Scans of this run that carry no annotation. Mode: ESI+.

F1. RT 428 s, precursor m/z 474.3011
103.0819 (3%);
121.1064 (2%);
123.1233 (2%);
131.0774 (4%);
133.1084 (3%);
147.1207 (2%);
154.0793 (2%);
165.0947 (11%);
175.1502 (3%);
180.0772 (2%);
181.0855 (3%);
188.1437 (2%);
191.1148 (2%);
194.1148 (3%);
201.0984 (6%);
203.1184 (2%);
205.1247 (4%);
230.1203 (6%);
231.1369 (2%);
259.1389 (3%);
301.2300 (2%);
438.2906 (36%);
438.7914 (18%);
439.3109 (4%);
471.2451 (2%);
472.2551 (2%);
474.3005 (100%)

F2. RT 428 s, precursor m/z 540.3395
99.0871 (1%);
103.0434 (1%);
117.0959 (3%);
131.0748 (1%);
147.1191 (1%);
157.1256 (1%);
233.1788 (1%);
313.2017 (1%);
353.2090 (1%);
361.1900 (2%);
362.1894 (1%);
371.2414 (1%);
389.2510 (1%);
393.2361 (1%);
394.2451 (1%);
395.4810 (1%);
419.2296 (2%);
451.4930 (1%);
477.3004 (3%);
478.3034 (1%);
497.3640 (5%);
498.4948 (2%);
504.3293 (4%);
504.8398 (2%);
511.3308 (1%);
511.3523 (2%);
511.8329 (1%);
512.3400 (1%);
535.3075 (2%);
537.3455 (1%);
538.3412 (1%);
540.3398 (100%)

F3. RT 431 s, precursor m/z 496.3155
98.9893 (1%);
124.0423 (1%);
155.0161 (4%);
175.1421 (1%);
184.0786 (3%);
331.2101 (1%);
429.3057 (1%);
449.2627 (1%);
457.3712 (1%);
460.3005 (1%);
467.3167 (3%);
467.8116 (1%);
493.2932 (3%);
494.2938 (1%);
494.3556 (3%);
496.3133 (100%)

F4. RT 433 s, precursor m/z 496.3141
98.9917 (2%);
104.1123 (1%);
121.1051 (1%);
125.0081 (1%);
155.0144 (4%);
184.0770 (2%);
331.1705 (1%);
355.1896 (1%);
389.2238 (1%);
389.2574 (1%);
448.2676 (1%);
451.2701 (1%);
460.3021 (1%);
467.3191 (4%);
467.8158 (2%);
493.2939 (3%);
494.3544 (1%);
496.3150 (100%)

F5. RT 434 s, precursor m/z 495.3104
98.9886 (1%);
117.0967 (1%);
135.1206 (1%);
155.0171 (1%);
165.0946 (1%);
184.0772 (1%);
331.2068 (1%);
339.2235 (1%);
355.1871 (1%);
389.2272 (1%);
447.2658 (1%);
460.2988 (1%);
467.3076 (1%);
477.2935 (1%);
478.2975 (1%);
492.2932 (1%);
492.3250 (1%);
493.2595 (1%);
493.2977 (2%);
493.3414 (2%);
495.3108 (100%)

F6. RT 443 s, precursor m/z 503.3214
103.0820 (5%);
131.0752 (8%);
194.1117 (2%);
201.1015 (3%);
339.2228 (3%);
461.2613 (2%);
467.3106 (33%);
467.8133 (21%);
468.3144 (8%);
500.3849 (9%);
501.3532 (12%);
503.3219 (100%)

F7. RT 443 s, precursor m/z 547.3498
86.1008 (1%);
95.0907 (1%);
103.0454 (1%);
104.1119 (4%);
115.0788 (1%);
117.0966 (1%);
125.0042 (1%);
131.0728 (1%);
146.9853 (1%);
175.1372 (1%);
184.0771 (9%);
255.1570 (1%);
313.2029 (1%);
317.1630 (1%);
341.3137 (1%);
345.2399 (1%);
371.2484 (1%);
375.2013 (3%);
433.2441 (2%);
447.2919 (1%);
461.2747 (1%);
487.2815 (5%);
488.2841 (1%);
491.2784 (2%);
511.3358 (1%);
518.3466 (2%);
518.8461 (3%);
523.3292 (1%);
532.3787 (1%);
545.3170 (1%);
545.3562 (2%);
547.3480 (100%)

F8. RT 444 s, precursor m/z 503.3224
467.3110 (19%);
467.8144 (15%);
468.3154 (5%);
500.3310 (4%);
500.3857 (6%);
501.3573 (100%);
503.3223 (49%)

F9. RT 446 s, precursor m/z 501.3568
97.0720 (1%);
131.0758 (1%);
414.3035 (1%);
467.3111 (5%);
467.8138 (6%);
468.3092 (1%);
498.3250 (2%);
498.3643 (2%);
499.3751 (20%);
501.3571 (100%)

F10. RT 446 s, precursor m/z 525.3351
86.1036 (5%);
104.1123 (18%);
125.0044 (7%);
184.0778 (96%);
185.0800 (5%);
341.3094 (10%);
496.3300 (6%);
506.3664 (6%);
525.3354 (100%)

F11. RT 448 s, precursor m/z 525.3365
104.1124 (18%);
117.0946 (4%);
125.0039 (6%);
175.1365 (3%);
184.0775 (85%);
341.3093 (11%);
496.3296 (6%);
496.8350 (4%);
506.3656 (4%);
525.3358 (100%)

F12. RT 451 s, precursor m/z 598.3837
103.0476 (1%);
103.0829 (2%);
115.0808 (1%);
117.0953 (3%);
131.0764 (6%);
151.1196 (1%);
175.1386 (3%);
299.2658 (1%);
309.2437 (1%);
313.2070 (1%);
477.2631 (1%);
545.3680 (1%);
546.3693 (1%);
562.3724 (8%);
562.8763 (3%);
563.3734 (2%);
569.3857 (1%);
569.8765 (1%);
596.3456 (1%);
596.3963 (1%);
598.3812 (100%)

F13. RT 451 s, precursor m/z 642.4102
99.0843 (1%);
103.0446 (1%);
117.0948 (4%);
131.0742 (3%);
147.0717 (1%);
175.1378 (4%);
233.1763 (1%);
291.2221 (1%);
321.2397 (2%);
333.1578 (1%);
333.2428 (1%);
343.2253 (2%);
363.2047 (1%);
365.1964 (1%);
391.1961 (1%);
449.2338 (1%);
450.2455 (1%);
507.2691 (1%);
545.3688 (1%);
606.3953 (4%);
606.9052 (1%);
613.4083 (2%);
613.9116 (2%);
623.3568 (1%);
625.4005 (1%);
642.4075 (100%)

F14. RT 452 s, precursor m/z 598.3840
87.0495 (1%);
99.0862 (1%);
103.0454 (1%);
115.0807 (1%);
117.0958 (3%);
131.0746 (2%);
175.0656 (1%);
175.1378 (3%);
233.1790 (1%);
309.2369 (1%);
313.1979 (1%);
361.1922 (1%);
389.2596 (1%);
419.2235 (1%);
477.2767 (1%);
487.3202 (1%);
535.2931 (1%);
562.3692 (2%);
562.8745 (2%);
563.3745 (1%);
569.3811 (2%);
569.8820 (1%);
570.3891 (1%);
593.3618 (1%);
595.3819 (1%);
598.3824 (100%)

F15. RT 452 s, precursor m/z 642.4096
99.0874 (1%);
115.0801 (1%);
117.0963 (6%);
131.0759 (1%);
133.0923 (2%);
157.1079 (2%);
158.0817 (1%);
175.1373 (4%);
233.1784 (1%);
313.2059 (1%);
329.2122 (2%);
333.1527 (2%);
333.2447 (9%);
334.2466 (1%);
355.2281 (1%);
365.1991 (1%);
371.2451 (1%);
391.2065 (1%);
449.2392 (1%);
507.2743 (2%);
565.3231 (1%);
606.3795 (2%);
606.9030 (2%);
613.4037 (3%);
613.9012 (2%);
623.3642 (1%);
639.4003 (1%);
640.4193 (1%);
642.4083 (100%)

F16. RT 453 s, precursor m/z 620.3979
99.0863 (1%);
108.0916 (1%);
117.0961 (3%);
131.0753 (1%);
157.1262 (1%);
163.1028 (1%);
175.1376 (3%);
233.1812 (2%);
255.1625 (1%);
277.2207 (1%);
289.1400 (1%);
313.2018 (1%);
321.2437 (2%);
331.2173 (1%);
333.2461 (1%);
405.2102 (2%);
447.3058 (1%);
463.2519 (1%);
521.2969 (2%);
540.0146 (1%);
579.3373 (2%);
584.3547 (1%);
584.3811 (1%);
584.8542 (1%);
584.8947 (1%);
591.3970 (2%);
591.8937 (2%);
592.3945 (1%);
617.3404 (1%);
617.4169 (1%);
620.3962 (100%)

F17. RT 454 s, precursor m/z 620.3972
87.0515 (1%);
99.0857 (1%);
103.0437 (1%);
117.0968 (4%);
131.0752 (1%);
159.1223 (1%);
175.1371 (2%);
233.1723 (1%);
255.1662 (1%);
313.1974 (1%);
321.2421 (2%);
333.2418 (1%);
347.1717 (1%);
389.2586 (2%);
406.2110 (1%);
463.2534 (2%);
477.9925 (1%);
521.2975 (1%);
540.0084 (2%);
545.3683 (1%);
579.3404 (1%);
584.3575 (1%);
584.8794 (1%);
587.3561 (1%);
591.3998 (2%);
591.9036 (2%);
595.3436 (1%);
617.3689 (1%);
617.4319 (1%);
618.3386 (1%);
618.4283 (1%);
620.3955 (100%)

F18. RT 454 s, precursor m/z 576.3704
81.0388 (1%);
87.0504 (1%);
99.0845 (1%);
103.0426 (1%);
115.0800 (1%);
117.0965 (4%);
131.0750 (1%);
175.1396 (2%);
233.1791 (1%);
253.2190 (1%);
255.1578 (1%);
276.0679 (1%);
313.2019 (1%);
317.1599 (1%);
375.2018 (2%);
389.2472 (1%);
415.2268 (1%);
433.2408 (2%);
487.3167 (1%);
491.2827 (1%);
540.3511 (1%);
540.8593 (1%);
541.3568 (1%);
545.3734 (1%);
547.3646 (2%);
547.8673 (1%);
548.3644 (1%);
549.3214 (2%);
573.3588 (1%);
576.3692 (100%)

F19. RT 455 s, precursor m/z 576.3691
87.0499 (1%);
99.0871 (1%);
103.0446 (2%);
115.0787 (1%);
117.0968 (2%);
131.0754 (1%);
157.1266 (1%);
161.0876 (1%);
175.1381 (2%);
184.0784 (1%);
233.1769 (1%);
235.2066 (1%);
276.0687 (1%);
291.2161 (1%);
317.1623 (1%);
331.2100 (1%);
375.2011 (1%);
376.2020 (1%);
389.2485 (1%);
429.2832 (1%);
433.2410 (2%);
487.3303 (1%);
491.2876 (2%);
540.8478 (1%);
545.3725 (1%);
547.3635 (3%);
547.8696 (1%);
548.3672 (1%);
549.3168 (1%);
573.3492 (1%);
576.3695 (100%)

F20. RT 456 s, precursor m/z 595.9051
89.0659 (18%);
103.0441 (69%);
117.0966 (94%);
119.0756 (18%);
131.0760 (35%);
157.1090 (53%);
175.1377 (100%);
186.1278 (22%);
193.0675 (19%);
205.1088 (18%);
233.1774 (34%);
255.1602 (28%);
311.2285 (34%);
313.2033 (32%);
361.1864 (51%);
371.2393 (27%);
389.2509 (36%);
419.2253 (43%);
420.2330 (20%);
447.2802 (20%);
477.2643 (29%);
535.3072 (55%);
536.3116 (19%);
562.3705 (30%);
562.8683 (23%);
569.3811 (76%);
569.8793 (33%);
592.1829 (22%);
592.3986 (78%);
592.8944 (72%);
593.3564 (62%);
594.3574 (23%)

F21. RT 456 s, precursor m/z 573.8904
87.0480 (22%);
99.0868 (35%);
103.0446 (27%);
115.0802 (26%);
117.0975 (100%);
118.0994 (15%);
135.1217 (12%);
157.1055 (13%);
157.1257 (18%);
161.0862 (30%);
175.1366 (78%);
184.0774 (24%);
217.1987 (15%);
235.2113 (16%);
255.1588 (15%);
276.0660 (26%);
285.2497 (12%);
317.1604 (26%);
331.2137 (19%);
375.2013 (35%);
415.2297 (13%);
433.2433 (30%);
447.2957 (21%);
491.2818 (32%);
505.3387 (14%);
540.3641 (21%);
540.8604 (14%);
547.3711 (53%);
547.8713 (31%);
549.3294 (38%);
550.3356 (20%);
570.3806 (20%);
572.3154 (14%)

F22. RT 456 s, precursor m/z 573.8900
103.0454 (40%);
117.0963 (81%);
121.1064 (16%);
157.1081 (16%);
157.1264 (42%);
161.0860 (16%);
161.1380 (16%);
175.1386 (51%);
184.0790 (22%);
186.1296 (19%);
217.2003 (22%);
233.1808 (19%);
253.2189 (39%);
276.0684 (39%);
313.2005 (24%);
317.1618 (38%);
357.1940 (16%);
371.2448 (17%);
375.2012 (83%);
433.2406 (65%);
491.2821 (35%);
536.3342 (19%);
547.3103 (17%);
547.3691 (100%);
547.8680 (55%);
548.3152 (16%);
548.3763 (24%);
549.3315 (51%);
570.3931 (35%);
570.8761 (27%);
571.3865 (19%);
572.3379 (39%)

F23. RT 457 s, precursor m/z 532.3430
117.0939 (2%);
131.0762 (10%);
175.1394 (4%);
496.3324 (31%);
496.8334 (30%);
497.3391 (8%);
497.8393 (3%);
532.3429 (100%)

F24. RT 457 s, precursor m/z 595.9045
103.0449 (76%);
117.0961 (89%);
131.0756 (98%);
151.1164 (44%);
157.1256 (49%);
175.1356 (58%);
205.1136 (55%);
233.1785 (58%);
301.1539 (48%);
303.1454 (45%);
309.2453 (81%);
311.2218 (43%);
361.1868 (76%);
419.2293 (98%);
447.2981 (60%);
535.3074 (44%);
562.3707 (45%);
562.8466 (46%);
569.3790 (100%);
592.3878 (84%);
593.3677 (67%)

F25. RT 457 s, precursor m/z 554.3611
108.0924 (2%);
117.0971 (3%);
131.0726 (2%);
145.0917 (2%);
157.1274 (2%);
175.1385 (2%);
255.1614 (1%);
313.2774 (1%);
331.2170 (2%);
447.2581 (2%);
505.2986 (2%);
518.3438 (2%);
519.3465 (1%);
525.3517 (4%);
525.8585 (2%);
526.3557 (1%);
545.3687 (1%);
551.3506 (1%);
554.3562 (100%)

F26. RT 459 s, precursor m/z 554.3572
79.0723 (1%);
87.0500 (1%);
99.0852 (1%);
117.0588 (1%);
117.0967 (1%);
131.0768 (1%);
175.1384 (2%);
233.1805 (1%);
273.1359 (1%);
313.2010 (1%);
313.2816 (1%);
389.2146 (1%);
389.2520 (1%);
439.2858 (1%);
447.2527 (1%);
518.3406 (1%);
518.8381 (1%);
525.3528 (6%);
525.8610 (2%);
526.3567 (1%);
551.3849 (1%);
554.3567 (100%)

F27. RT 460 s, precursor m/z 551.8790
81.0378 (17%);
87.0506 (20%);
115.9686 (22%);
117.0605 (21%);
117.0939 (30%);
145.0908 (18%);
175.1386 (25%);
223.1117 (25%);
233.1822 (18%);
313.2004 (21%);
313.2791 (28%);
331.2103 (16%);
371.2076 (16%);
389.2191 (42%);
390.2187 (16%);
447.2601 (47%);
505.3051 (25%);
518.3449 (21%);
525.3514 (100%);
525.8535 (65%);
526.3595 (44%);
549.3809 (15%)

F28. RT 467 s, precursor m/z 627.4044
99.0868 (1%);
103.0453 (1%);
117.0971 (3%);
118.0980 (1%);
147.0721 (1%);
157.1057 (1%);
157.1282 (1%);
175.1374 (3%);
186.1295 (1%);
233.1780 (2%);
255.1602 (1%);
313.1988 (2%);
317.1811 (1%);
331.2138 (1%);
335.1902 (2%);
361.1855 (1%);
371.2461 (1%);
389.2543 (1%);
419.2281 (2%);
420.2334 (1%);
477.2704 (2%);
478.2652 (1%);
535.3130 (1%);
591.3928 (1%);
593.3473 (1%);
594.3625 (1%);
598.4023 (2%);
598.9068 (1%);
599.4061 (1%);
627.4031 (100%)

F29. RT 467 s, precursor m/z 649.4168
99.0876 (1%);
103.0453 (2%);
117.0969 (5%);
131.0770 (1%);
133.0933 (1%);
157.1064 (2%);
157.1288 (1%);
175.1358 (1%);
186.1287 (1%);
233.1789 (1%);
255.1620 (1%);
313.1967 (1%);
331.2096 (1%);
335.2589 (12%);
336.2616 (1%);
347.1751 (1%);
389.2502 (1%);
405.2115 (1%);
447.2940 (1%);
463.2575 (2%);
471.3853 (2%);
487.3267 (1%);
521.2975 (2%);
579.3376 (2%);
613.3599 (1%);
613.4004 (1%);
620.4146 (2%);
620.9219 (1%);
621.4128 (1%);
637.3820 (2%);
638.3793 (1%);
646.4220 (1%);
647.4497 (1%);
649.4177 (100%)

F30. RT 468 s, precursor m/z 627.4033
99.0870 (1%);
103.0455 (1%);
117.0960 (4%);
131.0748 (1%);
149.1390 (1%);
157.1073 (1%);
157.1277 (1%);
161.1346 (1%);
163.1537 (1%);
165.1339 (1%);
167.1465 (1%);
175.1381 (2%);
177.1229 (1%);
186.1299 (1%);
233.1808 (1%);
245.2308 (3%);
263.2403 (5%);
295.2665 (5%);
296.2701 (1%);
313.2010 (1%);
317.1815 (4%);
331.2110 (1%);
335.1905 (3%);
361.1876 (2%);
371.2430 (1%);
389.2549 (1%);
419.2231 (2%);
447.2922 (1%);
477.2656 (2%);
535.3121 (2%);
593.3554 (1%);
598.3990 (2%);
598.9042 (1%);
599.4075 (1%);
625.9023 (1%);
627.4026 (100%)

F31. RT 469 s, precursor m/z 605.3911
99.0862 (1%);
103.0438 (2%);
108.0930 (1%);
115.0803 (1%);
117.0967 (2%);
157.1267 (1%);
165.0953 (2%);
175.1389 (3%);
214.0495 (1%);
233.1788 (1%);
313.2027 (1%);
317.1587 (1%);
331.2122 (1%);
357.1922 (1%);
371.2420 (1%);
375.2012 (3%);
389.2549 (1%);
433.2414 (2%);
434.2412 (1%);
447.2966 (1%);
487.3299 (1%);
491.2801 (2%);
549.3222 (1%);
550.3287 (1%);
576.3878 (2%);
576.8892 (1%);
577.3993 (1%);
602.0519 (1%);
602.3549 (1%);
602.7207 (1%);
603.3633 (1%);
603.4045 (1%);
605.3894 (100%)

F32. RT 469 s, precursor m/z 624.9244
83.0919 (9%);
87.0509 (10%);
103.0427 (9%);
115.0826 (7%);
117.0977 (25%);
131.0746 (9%);
157.1078 (7%);
157.1286 (10%);
163.1532 (10%);
165.1334 (8%);
172.0962 (7%);
175.1398 (16%);
186.1304 (7%);
193.1625 (10%);
233.1809 (14%);
245.2311 (39%);
246.2341 (11%);
263.2415 (67%);
264.2448 (10%);
295.2677 (61%);
313.2015 (11%);
317.1831 (8%);
335.1945 (9%);
361.1880 (9%);
389.2575 (13%);
419.2276 (10%);
477.2725 (8%);
535.3141 (12%);
540.0022 (11%);
593.3575 (13%);
598.3967 (10%);
621.4146 (29%);
621.9230 (10%);
622.0270 (100%);
622.4239 (10%);
623.0342 (15%)

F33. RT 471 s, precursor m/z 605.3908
99.0879 (1%);
103.0448 (2%);
108.0915 (1%);
117.0968 (4%);
133.0905 (1%);
147.1208 (1%);
157.1057 (1%);
157.1301 (1%);
161.0854 (1%);
165.0956 (1%);
175.1408 (2%);
186.1234 (1%);
214.0537 (1%);
233.1770 (1%);
299.1472 (1%);
313.2010 (1%);
317.1633 (2%);
331.2108 (1%);
339.2914 (1%);
375.2039 (2%);
376.2018 (1%);
433.2467 (2%);
487.3261 (1%);
491.2843 (2%);
503.3248 (1%);
521.3359 (1%);
549.3293 (2%);
576.3848 (2%);
576.8920 (2%);
602.7140 (1%);
603.3370 (1%);
603.4068 (2%);
605.3909 (100%)

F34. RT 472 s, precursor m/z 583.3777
99.0864 (1%);
117.0962 (3%);
131.0752 (1%);
145.0892 (1%);
175.1370 (1%);
186.1123 (1%);
233.1792 (1%);
255.1621 (1%);
313.1978 (1%);
331.1750 (1%);
331.2148 (1%);
339.2947 (2%);
389.2188 (2%);
447.2556 (2%);
447.3019 (1%);
448.2599 (1%);
505.2983 (2%);
554.3766 (5%);
554.8770 (3%);
555.3715 (1%);
563.3480 (1%);
564.3444 (1%);
581.3839 (1%);
583.3772 (100%)

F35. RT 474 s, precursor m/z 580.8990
81.0377 (10%);
115.0810 (13%);
117.0610 (20%);
117.0965 (33%);
131.0776 (15%);
145.0916 (10%);
146.0908 (9%);
157.1108 (14%);
175.1387 (10%);
186.1280 (14%);
233.1824 (18%);
252.1344 (17%);
255.1608 (12%);
281.1583 (11%);
313.2003 (13%);
331.1767 (18%);
331.2153 (15%);
339.2925 (16%);
340.2907 (12%);
371.2441 (13%);
389.2168 (36%);
429.2782 (15%);
447.2638 (23%);
503.3070 (10%);
505.3046 (19%);
547.8689 (11%);
554.3757 (100%);
554.8759 (48%);
555.3737 (15%);
563.3555 (17%);
577.3892 (26%);
577.8863 (13%);
578.3837 (10%)

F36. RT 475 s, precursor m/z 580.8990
99.0871 (25%);
117.0583 (57%);
117.0948 (50%);
131.0761 (23%);
145.0908 (42%);
155.0164 (20%);
157.1090 (22%);
175.1038 (29%);
175.1364 (58%);
176.1422 (20%);
233.1797 (28%);
313.2019 (31%);
339.2894 (50%);
371.2183 (24%);
389.2155 (58%);
389.2511 (33%);
447.2575 (37%);
448.2636 (20%);
505.2947 (30%);
554.3732 (100%);
554.8769 (67%);
563.3464 (32%);
577.3999 (38%);
577.8845 (45%);
579.3469 (32%)

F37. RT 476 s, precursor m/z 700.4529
87.0508 (1%);
99.0866 (1%);
103.0440 (2%);
108.0911 (1%);
117.0964 (7%);
118.1011 (1%);
131.0754 (2%);
157.1068 (2%);
158.0840 (1%);
175.1358 (4%);
207.1186 (1%);
233.1775 (3%);
275.1212 (1%);
291.2201 (1%);
313.2009 (2%);
333.1539 (2%);
371.2462 (1%);
389.2533 (1%);
391.1952 (1%);
392.2023 (1%);
449.2431 (2%);
505.3456 (1%);
507.2784 (1%);
565.3185 (2%);
623.3565 (2%);
671.4484 (1%);
671.9546 (2%);
672.4482 (1%);
681.4042 (1%);
700.4505 (100%)

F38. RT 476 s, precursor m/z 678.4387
87.0512 (2%);
99.0864 (1%);
103.0445 (2%);
108.0911 (1%);
115.0816 (1%);
117.0968 (4%);
118.0994 (1%);
133.0893 (1%);
157.1259 (1%);
175.1379 (5%);
186.1304 (2%);
233.1761 (1%);
255.1631 (1%);
289.1290 (1%);
291.2230 (1%);
313.2058 (1%);
347.1713 (1%);
389.2555 (1%);
405.2152 (1%);
447.2941 (1%);
463.2513 (2%);
521.2975 (1%);
579.3295 (2%);
580.3529 (1%);
637.3774 (2%);
642.4270 (1%);
649.4377 (1%);
649.9365 (1%);
650.4359 (1%);
675.4279 (1%);
676.4141 (1%);
678.4375 (100%)

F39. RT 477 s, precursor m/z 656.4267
81.0373 (1%);
87.0510 (1%);
99.0860 (2%);
103.0456 (1%);
117.0968 (5%);
131.0757 (2%);
147.0721 (1%);
175.1393 (3%);
176.1391 (1%);
186.1266 (1%);
233.1791 (2%);
291.2257 (1%);
313.2184 (1%);
361.1904 (1%);
371.2443 (1%);
389.2519 (1%);
419.2264 (1%);
429.2790 (1%);
447.3018 (1%);
477.2679 (2%);
487.3304 (1%);
488.3394 (1%);
535.3138 (2%);
545.3605 (1%);
593.3531 (1%);
620.4167 (1%);
627.4272 (2%);
627.9252 (1%);
651.3933 (1%);
652.4102 (1%);
656.4245 (100%)

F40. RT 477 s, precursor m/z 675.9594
81.0370 (14%);
87.0510 (27%);
99.0868 (33%);
103.0440 (24%);
108.0901 (14%);
115.0804 (16%);
117.0964 (100%);
131.0752 (21%);
133.0912 (19%);
157.1091 (31%);
157.1266 (37%);
163.1009 (14%);
175.1364 (56%);
186.1268 (21%);
233.1802 (30%);
255.1595 (20%);
291.2177 (13%);
313.1998 (13%);
331.2095 (22%);
347.1712 (26%);
371.2399 (15%);
389.2524 (14%);
405.2166 (16%);
463.2567 (13%);
521.2949 (22%);
579.3423 (16%);
637.3806 (32%);
649.4323 (22%);
649.9268 (21%);
672.4543 (44%);
672.9676 (21%)

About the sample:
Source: Mus musculus
Acquired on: impact
Run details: treatment: Trypanosoma cruzi infection (CL+Luc); latitude and longitude as deposited: 32.84 N, 117.26 W; time: day 17 post-infection; material: feces; extract: 50% methanol; infection phase: post; health: Chagas disease (infected); method: LC-MS C18 positive ESI, maXis Impact
Keywords: Chagas, fecal, Trypanosoma cruzi
